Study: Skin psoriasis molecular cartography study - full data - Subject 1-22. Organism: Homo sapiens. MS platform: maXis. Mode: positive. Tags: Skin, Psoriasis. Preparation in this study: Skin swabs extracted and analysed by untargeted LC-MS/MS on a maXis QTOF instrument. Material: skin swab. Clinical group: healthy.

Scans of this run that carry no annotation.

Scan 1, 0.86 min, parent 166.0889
166.0867 , 100
120.0815 , 54
103.0566 , 5
121.0845 , 4
107.0473 , 4
124.0907 , 3
162.0074 , 3
125.9846 , 2
132.0558 , 2
149.0630 , 2
119.0740 , 2
116.0007 , 2
151.0099 , 2

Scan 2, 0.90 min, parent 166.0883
166.0870 , 100
120.0815 , 90
121.0832 , 6
131.0505 , 6
103.0544 , 4
84.9590 , 3
93.0730 , 3
122.0222 , 2
148.0782 , 2

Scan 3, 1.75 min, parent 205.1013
188.0706 , 100
146.0589 , 25
189.0739 , 14
147.0746 , 9
187.0017 , 6
170.0616 , 5
135.9418 , 5
164.9669 , 5
194.9083 , 5

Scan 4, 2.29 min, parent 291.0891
139.0383 , 100
123.0456 , 48
127.0429 , 21
165.0529 , 18
147.0454 , 17
207.0689 , 15
179.0706 , 14
183.0347 , 13
169.0854 , 10
163.0393 , 9

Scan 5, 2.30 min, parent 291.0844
139.0374 , 100
123.0439 , 60
207.0664 , 56
165.0608 , 35
237.1160 , 23
137.0228 , 21
169.0460 , 19
275.2014 , 19
140.0496 , 18
166.0583 , 17
273.0746 , 14
249.0678 , 13
147.0425 , 12
163.0365 , 12
124.0460 , 7

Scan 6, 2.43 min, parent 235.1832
235.1804 , 100
86.0964 , 10
218.1187 , 4
217.1080 , 4
125.0314 , 3
160.0044 , 3
205.7762 , 2

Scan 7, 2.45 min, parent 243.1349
243.1368 , 100
197.1310 , 97
198.1289 , 25
225.1246 , 23
86.0912 , 17
191.1131 , 13
226.1319 , 12
129.0650 , 12

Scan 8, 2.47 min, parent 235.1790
235.1807 , 100
86.0958 , 20

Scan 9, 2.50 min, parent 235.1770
235.1806 , 100
86.0959 , 16
228.9701 , 2
181.0800 , 2

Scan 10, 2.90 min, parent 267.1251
249.1107 , 100
250.1135 , 24
159.0783 , 14
155.0645 , 14
252.9186 , 11
251.1822 , 10
187.0701 , 10
189.0904 , 10
234.0927 , 9
196.9755 , 9
169.0630 , 9
248.0608 , 9
174.0629 , 8
265.0929 , 6
231.1441 , 5

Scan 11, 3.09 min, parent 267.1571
267.1557 , 100
249.1146 , 19
250.1151 , 10
209.0794 , 9
101.0589 , 8
191.1040 , 7
188.0731 , 7
216.0795 , 6
190.0934 , 6
171.0819 , 6
189.0868 , 6
111.0435 , 6
249.1545 , 5
174.9993 , 4
161.0949 , 3
198.8540 , 2
159.0740 , 1

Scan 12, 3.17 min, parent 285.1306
285.1339 , 100
98.1092 , 19
181.0559 , 18
218.0373 , 15
237.1854 , 15
225.2327 , 15
273.1063 , 14
268.2218 , 12
181.1187 , 11
164.1533 , 11
251.1415 , 7
183.1285 , 5

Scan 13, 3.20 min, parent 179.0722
179.0700 , 100
161.0591 , 48
168.0251 , 19
119.0508 , 15
149.9741 , 11

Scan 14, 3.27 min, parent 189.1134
189.1171 , 100
171.1095 , 22
178.1029 , 19
146.0560 , 15
125.0931 , 13

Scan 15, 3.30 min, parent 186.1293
186.1317 , 100
181.1267 , 41
163.1207 , 31
128.0688 , 26
139.0086 , 21
180.0137 , 21
103.0648 , 18
127.0921 , 16
164.1164 , 13

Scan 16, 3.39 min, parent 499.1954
499.1996 , 100
237.1492 , 26
264.1006 , 25
344.9492 , 21
337.1047 , 20
108.0549 , 19
229.0889 , 18
479.2430 , 18
497.2242 , 16
355.1697 , 14
496.1310 , 12
474.6975 , 5

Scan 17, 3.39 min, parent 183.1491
183.1472 , 100
156.1387 , 33
113.9646 , 14
155.1188 , 12

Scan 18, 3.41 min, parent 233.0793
233.0781 , 100
86.0970 , 5
217.9573 , 4

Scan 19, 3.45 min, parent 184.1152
184.1148 , 100
161.1001 , 61
181.1297 , 24
156.1423 , 19
131.9775 , 15
141.9610 , 14
179.1123 , 13
162.1030 , 12
163.1132 , 11
143.0904 , 10
145.1006 , 9
157.1394 , 9
180.1149 , 8
159.9623 , 8
95.0168 , 7
127.0931 , 6
170.0567 , 5

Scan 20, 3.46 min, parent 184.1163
184.1152 , 100
161.0991 , 21
156.1378 , 16
179.1104 , 13
113.9625 , 9
159.9682 , 9
93.0624 , 8
167.1045 , 5
157.1318 , 5
166.0167 , 5
163.1130 , 3
167.1640 , 2
115.0568 , 2

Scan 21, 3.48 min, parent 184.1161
184.1144 , 100
162.1026 , 32
161.0986 , 24
123.0819 , 18
179.1102 , 16
95.0181 , 15
81.0693 , 13
85.0648 , 13
113.9660 , 10
161.9734 , 9
179.9595 , 9
141.9543 , 8
163.1080 , 2

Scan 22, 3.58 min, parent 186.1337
163.1163 , 100
186.1320 , 78
181.1249 , 39
145.1043 , 22
164.1184 , 19
160.9871 , 13
128.0932 , 13
114.0690 , 12
128.9487 , 11
139.0174 , 10
162.0905 , 10
103.0613 , 8
181.9509 , 8

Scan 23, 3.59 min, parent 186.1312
163.1183 , 100
186.1304 , 80
164.1156 , 52
181.1250 , 34
161.0967 , 18
151.1142 , 17
135.0845 , 13
127.0961 , 13
161.9997 , 12
76.0309 , 12
90.0434 , 8
145.1033 , 7

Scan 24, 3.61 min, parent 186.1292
163.1167 , 100
186.1305 , 86
181.1265 , 62
93.0413 , 14
182.1392 , 11
139.1078 , 10
162.9653 , 6

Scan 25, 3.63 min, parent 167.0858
167.0862 , 100
144.0007 , 16
125.9897 , 15
151.0124 , 13
138.9926 , 10

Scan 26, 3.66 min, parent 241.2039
241.2054 , 100
167.0855 , 20
123.1158 , 18
124.1205 , 10
140.1463 , 9
84.0797 , 5
194.1210 , 3
203.1302 , 3
119.0901 , 2
99.9882 , 2
223.1332 , 2
169.0851 , 2

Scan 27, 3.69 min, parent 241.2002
241.2025 , 100
123.1168 , 23
167.0804 , 8
203.1287 , 7
94.0782 , 5
152.0686 , 4
200.0355 , 4
161.0599 , 3
167.1064 , 3
140.1459 , 2

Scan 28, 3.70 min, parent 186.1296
186.1306 , 100
163.1158 , 89
181.9562 , 17
143.9954 , 16
89.0416 , 15
145.1049 , 13
181.1257 , 12
121.0631 , 10
127.0999 , 8
128.0908 , 8

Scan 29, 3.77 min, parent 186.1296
163.1150 , 100
181.1253 , 30
145.1034 , 13
164.1228 , 13
95.0132 , 9
121.0661 , 9
157.1042 , 5
164.0277 , 5

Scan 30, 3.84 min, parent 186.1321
163.1140 , 100
186.1302 , 75
181.1215 , 33
164.1210 , 11
127.0984 , 8
167.1094 , 7
145.1040 , 6
97.0326 , 5
177.0186 , 5
75.0264 , 5
181.0900 , 5
107.0520 , 5
161.0959 , 4
180.1925 , 3

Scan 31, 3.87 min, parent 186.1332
163.1156 , 100
186.1307 , 66
181.1255 , 23
145.1052 , 15
107.0575 , 14
164.1150 , 14
127.0918 , 11
177.0154 , 9
182.1380 , 8
139.0687 , 7
122.1036 , 7
146.1018 , 7
75.0257 , 5
89.0426 , 5

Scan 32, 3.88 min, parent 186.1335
163.1163 , 100
181.1239 , 18
164.1169 , 14
83.0908 , 7
95.0865 , 6
99.0538 , 6
181.0885 , 4
181.9492 , 3
75.0231 , 3
145.1009 , 3

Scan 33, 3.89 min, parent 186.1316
163.1137 , 100
186.1315 , 79
181.1228 , 23
164.1206 , 17
145.1041 , 16
95.0174 , 6
98.9737 , 5
182.1326 , 5
159.0075 , 4
103.0586 , 4
125.0343 , 4
127.0908 , 4
147.0845 , 4
93.0322 , 3

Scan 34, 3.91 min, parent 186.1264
163.1136 , 100
181.1261 , 34
164.1195 , 13
89.0417 , 8
145.1065 , 8
143.0931 , 4
143.9952 , 4
182.1267 , 4
143.9500 , 3

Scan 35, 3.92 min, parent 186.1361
163.1144 , 100
164.1188 , 17
181.1242 , 15
145.0984 , 10
127.0916 , 6
121.0632 , 5
146.1058 , 5
180.0195 , 4
99.0601 , 4
159.0860 , 4

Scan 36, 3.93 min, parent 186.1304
186.1327 , 100
163.1155 , 96
145.1038 , 22
181.1280 , 20
89.0395 , 8
146.1113 , 7
121.0762 , 7
75.0280 , 7
100.0596 , 6
79.0241 , 6
159.0103 , 6
99.0621 , 5
181.0386 , 5
164.1221 , 5
95.0168 , 5
162.8499 , 5
117.0733 , 5
167.1071 , 5
97.0460 , 4
125.0321 , 4
127.0865 , 3
108.1152 , 2
183.9845 , 2

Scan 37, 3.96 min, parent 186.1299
163.1147 , 100
186.1306 , 37
181.1234 , 31
182.1258 , 11
145.1045 , 9
164.1150 , 8
183.1303 , 5
183.9856 , 4
95.0129 , 4
77.0012 , 4
127.1053 , 4
107.0493 , 4
76.0234 , 3
139.1148 , 3
79.0186 , 3
103.0630 , 3
181.0987 , 2

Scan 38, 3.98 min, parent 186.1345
186.1307 , 100
163.1144 , 77
181.1269 , 32
145.1050 , 27
164.1188 , 27
127.0925 , 16
95.0181 , 10
93.0402 , 10
181.9554 , 9
181.9848 , 8
140.9994 , 7
95.0852 , 6
163.0814 , 5
128.1225 , 3

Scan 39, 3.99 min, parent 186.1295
163.1155 , 100
186.1311 , 92
181.1245 , 46
145.1005 , 22
164.1192 , 8
183.1389 , 6
182.1351 , 5
95.0209 , 5
84.9588 , 4
145.1818 , 4
147.0885 , 4
166.0827 , 3
136.0971 , 3

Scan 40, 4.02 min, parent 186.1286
163.1146 , 100
186.1317 , 69
181.1267 , 37
146.1068 , 12
145.1073 , 10
164.1206 , 9
162.9837 , 6
182.1327 , 4
84.9597 , 4
93.0390 , 4
118.0747 , 4
121.0665 , 4
181.0110 , 3
127.0951 , 3
138.9899 , 3
89.0403 , 3
162.1108 , 2
